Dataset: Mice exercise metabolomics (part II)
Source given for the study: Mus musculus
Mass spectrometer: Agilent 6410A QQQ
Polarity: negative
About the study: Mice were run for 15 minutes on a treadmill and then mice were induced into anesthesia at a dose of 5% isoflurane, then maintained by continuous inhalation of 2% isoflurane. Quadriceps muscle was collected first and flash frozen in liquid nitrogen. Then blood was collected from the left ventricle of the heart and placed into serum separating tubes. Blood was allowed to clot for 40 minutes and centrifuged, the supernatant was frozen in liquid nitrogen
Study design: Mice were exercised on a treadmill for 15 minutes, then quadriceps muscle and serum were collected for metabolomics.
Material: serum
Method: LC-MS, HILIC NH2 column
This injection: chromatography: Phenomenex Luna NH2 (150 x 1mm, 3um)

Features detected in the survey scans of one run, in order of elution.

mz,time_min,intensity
195.037,0.15,7.4e2
250.046,0.17,1.1e3
316.064,0.18,9.1e2
286.109,0.22,9.1e2
234.926,0.23,1.4e3
233.003,0.25,8.3e2
262.062,0.28,1.1e3
174.957,0.28,8.2e2
345.089,0.30,1.4e3
336.899,0.33,1.2e3
172.832,0.33,7.8e2
259.921,0.33,7.3e2
261.134,0.35,8.4e2
312.913,0.37,1.6e3
331.106,0.37,1.1e3
162.842,0.37,8.3e2
250.986,0.37,7.8e2
250.046,0.38,9.9e2
180.992,0.40,9.9e2
271.157,0.40,7.8e2
276.051,0.40,7.5e2
134.894,0.42,2.0e3
292.888,0.42,7.3e2
330.970,0.45,8.7e2
234.004,0.50,8.5e2
316.070,0.50,7.9e2
265.146,0.50,7.7e2
326.030,0.52,1.1e3
225.080,0.52,9.2e2
329.096,0.53,1.2e3
364.887,0.53,7.8e2
262.067,0.53,7.2e2
339.039,0.57,1.3e3
275.110,0.60,7.6e2
274.056,0.62,1.9e3
251.041,0.65,7.6e2
286.106,0.67,7.9e2
233.000,0.70,9.2e2
225.085,0.70,8.6e2
195.039,0.72,8.4e2
341.033,0.72,8.2e2
199.807,0.73,1.1e3
316.065,0.73,9.6e2
327.024,0.73,7.8e2
195.813,0.77,1.8e3
329.092,0.77,9.7e2
162.843,0.77,7.5e2
235.182,0.78,1.1e3
209.936,0.80,1.5e3
345.091,0.80,1.4e3
331.106,0.80,8.4e2
171.142,0.85,1.9e3
250.043,0.85,1.0e3
275.107,0.85,7.2e2
211.065,0.87,9.4e2
288.070,0.87,8.6e2
271.158,0.87,7.2e2
253.014,0.90,8.9e2
330.921,0.92,1.8e3
330.971,0.92,9.2e2
347.095,0.92,8.9e2
345.090,0.93,1.6e3
136.894,0.93,9.6e2
293.178,0.93,7.9e2
171.103,0.93,7.6e2
284.270,0.95,1.0e3
336.901,0.97,1.2e3
234.005,0.97,8.9e2
444.977,0.98,8.4e2
250.983,0.98,7.9e2
271.087,1.00,1.3e3
276.052,1.00,9.7e2
331.102,1.00,8.4e2
327.019,1.00,8.4e2
232.999,1.02,9.7e2
287.914,1.03,1.0e3
330.978,1.05,7.9e2
230.988,1.07,1.2e3
235.185,1.08,8.2e2
257.928,1.08,8.1e2
209.069,1.10,1.4e3
234.923,1.10,1.2e3
275.109,1.10,7.6e2
265.146,1.10,7.3e2
286.104,1.12,8.7e2
280.984,1.12,8.5e2
327.025,1.15,8.0e2
262.063,1.17,1.0e3
272.886,1.17,8.6e2
325.022,1.18,1.9e3
173.961,1.20,8.0e2
136.891,1.22,8.8e2
694.956,1.22,7.9e2
235.185,1.23,1.3e3
241.219,1.25,9.6e2
330.981,1.25,7.3e2
280.988,1.27,9.1e2
444.978,1.28,7.2e2
209.070,1.30,1.5e3
276.056,1.30,7.6e2
316.067,1.32,8.5e2
262.069,1.32,7.8e2
1031.978,1.37,9.3e2
253.015,1.37,7.9e2
230.987,1.38,1.2e3
195.038,1.38,7.7e2
257.925,1.38,7.4e2
276.052,1.40,8.5e2
356.996,1.40,7.5e2
275.106,1.42,8.5e2
130.995,1.43,1.3e3
232.999,1.43,1.0e3
262.064,1.43,7.3e2
312.910,1.47,1.8e3
327.020,1.47,1.0e3
211.062,1.47,7.4e2
250.985,1.48,8.1e2
327.025,1.50,8.7e2
265.149,1.50,8.2e2
195.813,1.55,1.9e3
250.982,1.55,8.2e2
347.093,1.55,7.4e2
280.985,1.57,9.9e2
211.067,1.57,9.3e2
239.061,1.57,8.7e2
165.043,1.57,7.4e2
271.086,1.60,1.5e3
623.572,1.60,1.1e3
388.822,1.60,8.3e2
372.305,1.62,1.7e3
621.321,1.62,1.5e3
627.557,1.62,1.1e3
366.339,1.63,1.3e3
585.344,1.63,1.1e3
272.887,1.63,7.7e2
227.204,1.65,1.5e3
284.270,1.65,1.3e3
374.304,1.65,9.1e2
380.979,1.65,8.4e2
365.248,1.67,9.8e2
649.075,1.67,9.1e2
223.032,1.68,7.2e2
234.006,1.68,7.2e2
225.080,1.70,1.1e3
129.095,1.70,9.4e2
463.196,1.73,1.1e3
420.147,1.73,9.7e2
504.263,1.73,9.2e2
677.362,1.75,1.2e3
527.281,1.75,1.2e3
271.090,1.75,1.2e3
346.100,1.75,1.1e3
689.360,1.75,1.1e3
561.297,1.75,1.0e3
432.267,1.75,1.0e3
257.822,1.75,9.6e2
528.273,1.75,9.5e2
233.930,1.75,9.3e2
500.255,1.75,9.0e2
514.274,1.75,8.8e2
459.207,1.75,8.3e2
329.097,1.77,2.0e3
389.130,1.77,1.9e3
177.044,1.77,1.7e3
431.181,1.77,1.6e3
132.873,1.77,1.5e3
332.105,1.77,1.3e3
291.105,1.77,1.1e3
318.070,1.77,1.0e3
432.169,1.77,1.0e3
607.382,1.77,9.4e2
433.178,1.77,8.8e2
691.355,1.77,8.6e2
544.294,1.77,8.2e2
373.126,1.77,8.2e2
424.107,1.77,8.1e2
316.068,1.78,2.2e3
390.137,1.78,2.0e3
341.036,1.78,1.8e3
529.291,1.78,1.7e3
661.372,1.78,1.6e3
486.255,1.78,1.5e3
372.139,1.78,1.3e3
261.134,1.78,1.1e3
334.149,1.78,1.1e3
437.113,1.78,7.4e2
448.260,1.78,7.3e2
288.071,1.80,2.1e3
333.112,1.80,1.5e3
474.233,1.80,1.2e3
275.109,1.80,1.2e3
415.179,1.80,1.1e3
374.151,1.80,1.1e3
446.239,1.80,1.1e3
262.069,1.80,1.1e3
174.063,1.80,1.0e3
233.926,1.80,1.0e3
545.292,1.80,9.8e2
505.273,1.80,9.3e2
499.277,1.80,8.1e2
161.846,1.80,7.3e2
317.098,1.82,1.8e3
195.036,1.82,1.7e3
501.268,1.82,1.7e3
423.098,1.82,1.6e3
250.985,1.82,1.5e3
517.274,1.82,1.4e3
174.960,1.82,1.3e3
422.117,1.82,1.3e3
253.021,1.82,1.3e3
304.071,1.82,1.2e3
460.233,1.82,1.2e3
458.228,1.82,1.1e3
531.287,1.82,1.1e3
290.075,1.82,1.1e3
367.067,1.82,9.4e2
447.271,1.82,9.3e2
679.361,1.82,8.7e2
173.961,1.82,8.7e2
664.349,1.82,8.5e2
360.145,1.82,7.5e2
515.286,1.83,1.8e3
258.926,1.83,1.7e3
255.828,1.83,1.6e3
170.837,1.83,1.4e3
519.279,1.83,1.2e3
417.190,1.83,1.1e3
416.161,1.83,9.6e2
471.257,1.83,9.5e2
637.351,1.83,9.2e2
343.114,1.83,7.5e2
653.361,1.83,7.4e2
219.852,1.85,8.5e2
176.989,1.85,8.0e2
705.993,1.85,7.7e2
445.235,1.85,7.4e2
315.121,1.85,7.2e2
794.951,1.87,1.3e3
116.968,1.87,8.4e2
744.953,1.88,1.4e3
623.322,1.88,1.2e3
172.836,1.88,1.2e3
230.989,1.88,1.0e3
449.288,1.88,1.0e3
416.270,1.88,9.6e2
280.987,1.88,8.9e2
435.180,1.88,8.4e2
694.959,1.88,8.3e2
278.155,1.88,8.2e2
581.368,1.88,7.9e2
168.839,1.88,7.9e2
358.157,1.88,7.7e2
586.348,1.88,7.6e2
585.348,1.90,1.0e3
164.840,1.90,9.0e2
504.278,1.90,7.8e2
433.298,1.92,1.6e3
513.300,1.93,1.9e3
209.938,1.93,1.5e3
444.244,1.93,9.6e2
951.581,1.93,8.4e2
419.208,1.93,7.6e2
312.908,1.93,7.2e2
489.283,1.95,1.8e3
574.500,1.95,1.1e3
437.303,1.95,9.4e2
517.283,1.95,9.1e2
222.952,1.97,1.5e3
284.962,1.97,1.1e3
243.183,1.98,1.4e3
651.605,2.00,1.1e3
334.310,2.00,7.9e2
435.176,2.00,7.6e2
623.574,2.02,2.3e3
239.063,2.02,2.0e3
602.531,2.02,1.9e3
535.523,2.02,1.7e3
595.543,2.02,1.5e3
622.323,2.02,1.1e3
374.300,2.02,1.1e3
284.270,2.03,2.0e3
165.042,2.03,1.7e3
585.344,2.03,1.6e3
186.975,2.03,1.2e3
591.584,2.03,1.1e3
223.136,2.05,2.2e3
365.246,2.07,1.2e3
300.930,2.07,7.3e2
308.298,2.08,1.9e3
223.029,2.08,1.5e3
123.014,2.08,1.4e3
880.022,2.08,8.4e2
241.219,2.08,8.0e2
705.987,2.12,8.6e2
248.044,2.13,1.5e3
201.802,2.13,8.4e2
162.840,2.15,1.5e3
297.049,2.20,7.5e2
285.097,2.22,1.6e3
205.110,2.25,8.6e2
239.060,2.28,1.8e3
313.082,2.28,1.2e3
388.818,2.30,9.4e2
1031.978,2.35,1.3e3
571.498,2.35,8.7e2
129.093,2.37,1.3e3
827.987,2.37,7.8e2
270.796,2.37,7.2e2
705.992,2.38,1.3e3
386.820,2.38,1.0e3
269.250,2.38,7.3e2
599.530,2.40,1.2e3
422.791,2.40,7.7e2
223.030,2.42,1.0e3
257.924,2.42,9.1e2
389.285,2.42,8.7e2
329.097,2.43,9.2e2
959.975,2.43,8.7e2
266.803,2.43,7.6e2
270.799,2.43,7.3e2
136.892,2.45,2.3e3
116.929,2.45,1.8e3
121.031,2.45,1.7e3
390.823,2.45,1.3e3
185.154,2.45,1.0e3
354.855,2.45,9.9e2
268.800,2.45,9.5e2
144.067,2.45,9.1e2
352.857,2.45,9.0e2
135.895,2.45,7.5e2
94.926,2.45,7.5e2
152.884,2.45,7.5e2
331.918,2.45,7.3e2
332.915,2.47,1.2e3
390.829,2.47,9.5e2
291.183,2.47,7.4e2
727.993,2.48,1.9e3
855.977,2.48,1.3e3
983.997,2.48,9.2e2
427.174,2.48,8.5e2
424.790,2.48,8.1e2
236.180,2.50,1.9e3
92.928,2.50,1.4e3
412.980,2.50,7.6e2
357.119,2.52,1.6e3
694.955,2.53,1.8e3
649.072,2.53,1.5e3
487.297,2.53,1.1e3
234.006,2.55,1.2e3
790.538,2.55,1.2e3
644.958,2.58,2.2e3
409.094,2.60,1.4e3
331.921,2.60,7.8e2
594.964,2.62,1.7e3
159.845,2.62,7.9e2
530.968,2.63,1.0e3
271.086,2.63,8.5e2
194.906,2.65,1.9e3
544.967,2.65,1.4e3
136.936,2.65,1.1e3
280.986,2.67,9.8e2
480.968,2.67,8.0e2
316.066,2.68,9.6e2
480.973,2.70,1.0e3
209.935,2.70,9.1e2
158.058,2.73,1.2e3
255.088,2.73,1.2e3
430.976,2.73,1.1e3
844.947,2.73,8.4e2
794.950,2.75,1.4e3
257.925,2.75,1.3e3
494.970,2.75,1.2e3
413.108,2.77,1.3e3
444.975,2.77,1.0e3
227.201,2.78,1.8e3
744.953,2.78,1.5e3
177.043,2.80,1.1e3
380.976,2.80,1.0e3
330.975,2.82,1.4e3
287.057,2.82,1.0e3
316.062,2.82,9.8e2
694.957,2.83,1.8e3
271.159,2.83,8.9e2
241.217,2.85,8.3e2
644.960,2.87,1.3e3
209.938,2.87,9.3e2
225.084,2.87,9.0e2
129.095,2.88,1.0e3
336.899,2.88,1.0e3
316.067,2.90,1.0e3
312.909,2.92,2.3e3
160.842,2.92,1.1e3
345.093,2.92,1.1e3
394.977,2.92,9.5e2
262.063,2.93,1.3e3
314.907,2.93,1.1e3
265.151,2.93,9.1e2
375.130,2.93,9.0e2
594.963,2.95,1.4e3
325.028,2.95,1.0e3
